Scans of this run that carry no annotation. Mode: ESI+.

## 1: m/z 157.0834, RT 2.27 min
55.9374 135
57.9345 86
60.9717 337
60.9855 999
67.9338 165
70.0216 233
71.9284 374
71.9398 159
72.9357 662
74.9301 306
78.9963 141
83.9303 110
88.9508 208
105.0482 159

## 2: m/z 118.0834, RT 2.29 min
58.0632 164
76.0282 105
78.9845 105
92.0490 105
96.9937 128
100.9317 123
118.0851 999

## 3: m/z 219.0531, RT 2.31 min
79.0532 133
83.0849 101
143.0370 147
156.9949 108
157.0835 144
162.9723 126
173.0534 208
174.0515 126
178.9160 108
191.0573 259
201.0311 119
204.9376 108
217.1011 122
219.0512 999

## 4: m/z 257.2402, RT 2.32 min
71.0841 545
85.1002 999
101.0584 279
103.0727 339
111.1144 309
143.1053 230
143.9614 212
149.1300 376
177.1542 230
187.1702 315
196.9676 303
214.0084 224
221.1103 224
241.9972 224

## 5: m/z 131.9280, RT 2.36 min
80.9931 99
84.9589 123
86.0949 999
88.0117 163
90.9018 441
92.9019 96
102.9480 105
104.0100 145
105.0693 80
113.9621 336
116.0723 89
118.9862 102
122.0162 170
131.9298 290

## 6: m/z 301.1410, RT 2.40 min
115.0407 71
211.1951 67
225.1586 119
257.0419 63
258.2530 67
265.1180 92
273.2008 77
277.2707 71
283.2647 90
285.1705 86
285.2634 96
285.2898 63
299.1970 102
301.1380 999

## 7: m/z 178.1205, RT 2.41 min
86.9751 128
91.0547 131
115.9887 113
128.9502 165
137.0952 116
137.9600 210
150.0102 116
154.9333 116
158.9494 105
159.9601 180
161.0154 109
164.9821 128
169.9574 105
178.1229 999

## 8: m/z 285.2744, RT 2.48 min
71.0843 116
85.1024 92
97.1000 78
98.0668 73
139.1194 63
182.1625 62
190.9770 62
205.1942 87
227.2144 70
245.8755 68
255.1421 70
265.2501 141
283.1137 60
285.2781 999

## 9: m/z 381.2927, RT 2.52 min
140.0709 95
198.1535 74
232.0891 118
261.0597 79
296.1454 74
313.2063 79
317.1593 86
337.0500 81
340.1872 95
341.1966 193
342.2025 81
357.1976 74
360.2473 125
381.2974 999

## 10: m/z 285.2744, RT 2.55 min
71.0857 391
99.1139 999
101.0578 365
111.1158 425
113.0582 365
117.0888 400
133.0929 408
139.1083 347
142.1639 356
149.1306 400
245.0082 400
247.2429 886
265.2553 425
283.2179 417

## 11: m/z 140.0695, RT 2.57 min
80.9431 79
81.0537 81
83.0558 77
95.0842 77
95.9724 133
97.9681 999
111.9653 90
113.9635 316
115.9792 122
118.9405 86
121.0307 79
129.9848 81
130.9744 90
140.0668 543

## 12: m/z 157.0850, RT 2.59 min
106.9909 810
107.9489 65
113.9620 117
116.9763 475
117.9333 190
117.9559 61
125.0005 178
128.9500 220
135.9421 132
139.0761 62
139.9620 72
145.9414 52
146.9625 66
157.0823 999

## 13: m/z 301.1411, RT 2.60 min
152.1539 142
190.9174 96
221.0185 142
239.2315 103
240.2363 119
258.2514 180
280.8488 103
280.9102 149
284.2428 145
298.8765 100
299.1562 157
299.1768 222
299.2195 253
301.1404 999

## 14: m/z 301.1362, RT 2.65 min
113.0662 102
174.9556 118
232.0846 96
240.2557 138
240.9397 125
241.2410 102
253.2229 86
257.2536 90
263.1268 106
276.0795 176
281.1407 138
282.0289 163
299.2166 269
301.1380 999

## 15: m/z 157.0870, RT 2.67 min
63.0015 53
88.9662 72
106.9914 999
110.0044 41
116.9543 41
116.9756 471
117.9352 126
117.9550 57
125.0015 99
128.9483 83
135.9444 46
137.9624 69
145.9379 63

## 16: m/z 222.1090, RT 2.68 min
58.0646 47
133.9645 56
149.0211 47
159.9930 35
176.9653 44
176.9933 42
178.1221 65
181.0491 51
184.9662 42
189.1357 41
193.0121 60
199.9655 55
220.1306 41
222.1116 999

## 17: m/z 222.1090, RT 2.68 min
67.0530 243
77.0394 312
79.0519 247
89.0370 500
90.0455 358
91.0541 486
95.0478 275
97.0304 156
100.9415 170
107.0477 999
122.9704 234
131.0485 160
142.0637 156
204.0979 170

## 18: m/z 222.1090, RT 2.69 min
65.0372 796
69.9357 209
77.0377 999
89.0376 505
90.0457 825
90.9018 192
91.0517 575
91.0693 244
95.0731 180
105.0449 226
107.0489 302
110.9747 226
116.0026 221
118.0413 180

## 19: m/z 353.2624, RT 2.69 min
97.0647 70
157.0823 74
256.8546 72
288.0368 68
294.0022 78
328.1550 84
329.0872 115
329.1697 68
332.8518 76
335.1786 72
336.8620 72
351.2000 76
351.2518 127
353.2637 999

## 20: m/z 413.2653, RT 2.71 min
140.0685 57
157.0809 163
225.8990 72
275.1864 62
277.0078 67
280.9526 60
326.2011 77
329.1961 67
347.9626 70
353.2589 53
365.2308 57
373.2294 90
398.8706 68
413.2625 999

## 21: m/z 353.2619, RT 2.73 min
157.0825 92
165.9232 94
196.0961 86
219.0543 84
224.9763 133
236.0448 99
292.9075 84
294.6785 92
311.1606 89
312.1769 97
331.1783 105
351.0545 99
351.1405 110
353.2640 999

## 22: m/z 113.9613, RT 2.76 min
70.9415 101
72.9368 999
113.9618 674

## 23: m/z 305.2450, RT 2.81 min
139.0388 196
191.0561 280
211.0206 232
211.0512 184
219.0000 238
259.9131 190
262.0448 226
269.1376 208
271.9557 178
275.0622 196
286.9062 178
303.1410 232
303.2245 280
305.2424 999

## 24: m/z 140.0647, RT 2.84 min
66.9510 83
67.9338 80
71.0496 69
72.9372 312
96.0760 69
97.9671 999
111.0981 83
111.9665 74
113.9365 100
113.9617 578
121.0321 92
128.9392 72
131.9721 69
140.0669 429

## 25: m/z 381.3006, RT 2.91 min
157.0843 38
226.0664 37
281.0788 46
304.2258 37
319.1361 37
331.2301 34
331.8085 48
342.1562 37
354.9144 37
359.3084 41
375.2182 54
379.2449 49
379.2654 35
381.2958 999

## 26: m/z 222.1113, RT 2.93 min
162.9254 59
163.9848 81
164.9192 56
165.1370 53
174.9911 43
175.0291 49
179.1364 61
181.9481 45
188.9695 67
195.0378 52
200.9723 46
204.0911 61
206.9901 61
222.1105 999

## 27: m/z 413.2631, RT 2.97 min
246.0813 51
332.9043 66
349.3348 43
369.2540 57
369.8514 51
372.2029 102
372.2600 65
375.2411 63
388.3494 65
392.1648 56
394.0053 54
395.2014 77
411.3638 76
413.2651 999

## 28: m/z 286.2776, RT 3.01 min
71.0810 636
109.1007 682
111.0821 470
125.1317 500
144.1067 485
157.0845 666
197.1217 515
224.9938 999
226.8923 560
244.9370 560
265.9865 500
266.2556 470
266.9336 621
284.2691 545

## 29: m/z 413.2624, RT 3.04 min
288.9170 102
324.9523 75
345.2390 58
354.2906 75
373.1579 64
383.2372 71
385.9476 64
389.2045 65
393.1862 62
395.1009 69
395.8636 58
397.3623 69
411.3446 54
413.2638 999

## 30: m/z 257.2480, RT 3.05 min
71.0839 130
85.0995 185
97.1001 151
103.0775 104
109.0998 143
145.1208 146
210.2247 130
215.9261 99
219.2163 149
232.8875 143
233.1969 130
239.2014 102
239.2320 115
257.2451 999

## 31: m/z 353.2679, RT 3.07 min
71.0503 121
140.0677 200
200.0618 111
237.1125 127
239.1716 111
311.1606 130
313.3011 200
328.9091 127
329.1414 124
332.3294 124
336.0498 127
337.9584 121
351.1738 127
353.2641 999

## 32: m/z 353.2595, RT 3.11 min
251.1053 148
279.0498 137
293.0299 142
294.1431 122
310.2196 131
312.1717 117
313.1118 145
330.1754 165
330.1978 142
331.1687 142
351.0787 120
351.2005 120
351.2448 134
353.2645 999

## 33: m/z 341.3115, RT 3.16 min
145.0461 266
157.0791 521
163.0799 218
202.9895 313
284.0411 197
295.1907 181
304.9876 186
307.1404 165
313.2153 175
313.3025 170
327.2008 165
339.1570 186
339.1967 165
341.3098 999

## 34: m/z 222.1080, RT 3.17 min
90.9751 61
97.9289 60
113.0940 65
119.0471 67
123.0954 81
140.0707 58
161.0578 51
162.9398 65
164.9186 49
165.0513 100
178.1187 190
179.9485 49
199.0598 53
222.1108 999

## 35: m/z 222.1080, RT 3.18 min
56.9639 230
57.0213 199
77.0373 515
84.9613 285
85.9368 205
89.0566 217
90.0461 999
91.0527 788
107.0488 298
115.0625 205
118.0418 267
118.9187 199
151.0232 267
165.9128 230

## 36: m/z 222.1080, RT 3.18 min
63.0225 143
65.0379 292
72.9406 133
77.0369 328
84.9606 143
89.0371 979
90.0461 999
91.0539 584
91.0982 215
101.9499 133
107.0490 543
113.9873 195
119.0821 333
130.9070 128

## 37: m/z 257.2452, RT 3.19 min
71.0850 150
89.0585 76
103.0727 73
121.1005 61
142.9375 39
151.1080 65
163.1593 49
187.1649 52
215.0159 38
215.0348 38
216.0758 38
216.8951 41
237.2175 48
257.2457 999

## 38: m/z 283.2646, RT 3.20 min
135.1245 216
139.1479 226
149.1308 284
157.1223 210
179.0184 421
186.1587 226
220.9325 389
221.0088 216
224.9812 231
227.2117 310
247.2485 384
265.2542 999
266.1895 242
283.2606 657

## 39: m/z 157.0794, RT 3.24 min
63.0008 46
72.9852 95
90.9773 91
93.0728 46
96.9392 49
99.0404 43
106.9910 856
116.9757 439
117.9328 134
125.0001 132
128.0204 52
128.9628 52
148.9761 54
157.0825 999

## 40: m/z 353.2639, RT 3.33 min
133.0849 50
237.2196 58
247.9460 73
268.8680 90
280.0637 62
280.8755 69
293.9982 60
311.1621 65
320.2410 85
328.1521 83
329.1474 69
351.0452 60
351.2205 52
353.2620 999

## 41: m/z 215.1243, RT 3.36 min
100.0464 168
102.0956 224
126.9892 146
149.0930 151
154.9653 142
155.0684 155
157.0828 349
158.0257 125
172.9522 155
179.1378 129
186.9207 185
196.9881 233
197.0078 125
215.1252 999

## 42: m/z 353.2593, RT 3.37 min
219.0522 202
276.1296 67
290.9780 69
294.9469 102
297.8805 71
309.8881 65
309.9658 65
314.2378 71
328.1615 60
333.8598 77
346.8954 127
351.0928 71
351.1259 85
353.2641 999

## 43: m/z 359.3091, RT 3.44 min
81.0717 59
97.0995 68
137.1305 136
267.2679 776
268.2702 182
299.0624 54
301.0719 100
301.1365 69
335.1348 60
341.3025 999
342.3043 266
342.8572 54
343.3098 73
359.3142 326

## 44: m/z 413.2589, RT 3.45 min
275.2665 65
280.1280 53
301.1428 53
353.2656 170
355.9008 59
365.0180 59
370.2042 53
370.9569 67
376.8191 81
391.2653 53
395.2079 58
411.2413 73
411.2870 53
413.2648 999

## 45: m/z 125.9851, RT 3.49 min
71.9508 78
84.9584 999
85.9488 44
97.9306 82
100.0225 53
102.9743 70
109.0281 82
109.0762 63
109.1014 61

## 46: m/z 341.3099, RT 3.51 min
157.0784 468
163.0727 859
194.1078 468
247.2051 578
287.1241 562
289.9479 734
297.9756 780
299.1588 593
299.8984 484
300.8747 531
313.2036 687
321.8671 500
325.1914 765
339.1782 999

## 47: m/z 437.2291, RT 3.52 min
157.0837 93
226.9478 50
337.1993 49
368.2090 49
375.2023 64
377.2131 47
381.2992 194
393.2560 47
399.3037 59
403.2107 77
418.7987 53
420.2064 56
435.3087 58
437.2333 999

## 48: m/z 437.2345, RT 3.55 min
80.9469 54
301.0690 48
381.2993 100
381.3371 51
396.0785 43
409.1927 48
414.2686 56
416.1411 63
417.0834 54
430.0391 42
435.1902 41
435.2172 54
435.2744 43
437.2330 999

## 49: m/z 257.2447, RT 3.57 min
71.0851 140
82.9470 61
83.0837 65
85.0985 117
97.0648 93
97.0995 93
103.0735 127
104.0796 54
122.1090 64
131.1016 65
167.9778 51
196.2162 51
215.0715 59
257.2451 999

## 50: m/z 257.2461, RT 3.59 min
69.0678 85
85.0987 81
89.0653 97
97.0646 113
111.0807 144
149.0973 95
197.0889 103
197.1144 176
204.1090 87
219.0501 134
219.0980 116
219.2097 176
239.1278 118
257.2456 999

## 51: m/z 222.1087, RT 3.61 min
95.0898 50
123.0565 42
139.9876 50
145.0487 71
159.1188 47
161.0138 55
162.0146 42
165.0516 88
178.1212 67
179.0673 50
180.9450 49
182.9495 45
207.1395 44
222.1103 999

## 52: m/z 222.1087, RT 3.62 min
65.0370 200
77.0380 857
90.0463 724
91.0515 240
92.0617 155
93.0698 146
107.0487 999
116.9304 169
118.0411 244
119.0483 226
119.9606 169
124.0972 160
161.9551 169
191.9633 262

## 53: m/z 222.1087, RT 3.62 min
63.0210 400
65.0427 247
77.0386 999
79.0539 411
89.0384 823
90.0459 952
91.0534 694
92.0645 200
107.0481 617
120.0502 212
145.9048 223
156.9751 194
191.0785 223
197.9696 217

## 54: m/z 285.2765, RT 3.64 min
71.0840 87
125.0984 66
145.1220 65
171.1348 63
185.1265 73
205.0493 84
215.1965 102
247.2430 66
265.2503 201
268.1811 84
271.2219 80
283.1350 65
283.2646 63
285.2767 999

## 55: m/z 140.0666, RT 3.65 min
72.9357 165
74.9583 139
80.9934 107
83.0229 99
95.9720 116
96.0783 232
97.0256 90
97.9684 999
113.9640 288
114.0863 99
116.0285 110
116.9730 96
120.9494 116
140.0678 659

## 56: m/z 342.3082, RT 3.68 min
83.0837 419
132.1078 387
140.0654 376
163.0717 376
279.9597 355
283.1442 355
295.1009 365
295.1924 419
298.9268 376
325.3300 559
327.2030 408
327.2242 505
331.2152 365
342.3083 999

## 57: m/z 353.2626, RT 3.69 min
85.0628 74
85.0993 66
155.1857 68
160.0407 68
253.1150 64
288.9221 74
289.9552 105
293.1310 68
312.0842 70
313.0659 70
317.2817 66
332.9692 74
351.2441 111
353.2654 999

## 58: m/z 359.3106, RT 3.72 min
75.0440 58
80.9465 49
97.1005 58
109.0992 49
137.1339 52
267.2667 930
268.2693 198
269.2702 44
285.2775 85
341.3035 999
342.3053 313
343.3117 43
359.3128 244

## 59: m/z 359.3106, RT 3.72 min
67.0534 565
69.0678 400
71.0840 603
79.0516 299
81.0693 391
83.0827 338
95.0846 999
97.0659 203
136.1182 198
143.0154 212
183.0125 222
220.0851 198
224.9984 222
271.1274 232

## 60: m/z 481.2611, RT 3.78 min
83.0185 95
93.0344 72
151.1078 77
159.8412 79
183.9430 93
214.9123 140
238.1199 79
244.8746 82
267.1656 88
316.8580 72
317.1733 88
368.2128 77
370.8216 75
481.2596 999

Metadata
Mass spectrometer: impact
Method: RP UPLC C18, Bruker impact II qTOF
Run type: blank
Project: qTOF data for P. camemberti grown with E. coli or P. psychrophila
MassIVE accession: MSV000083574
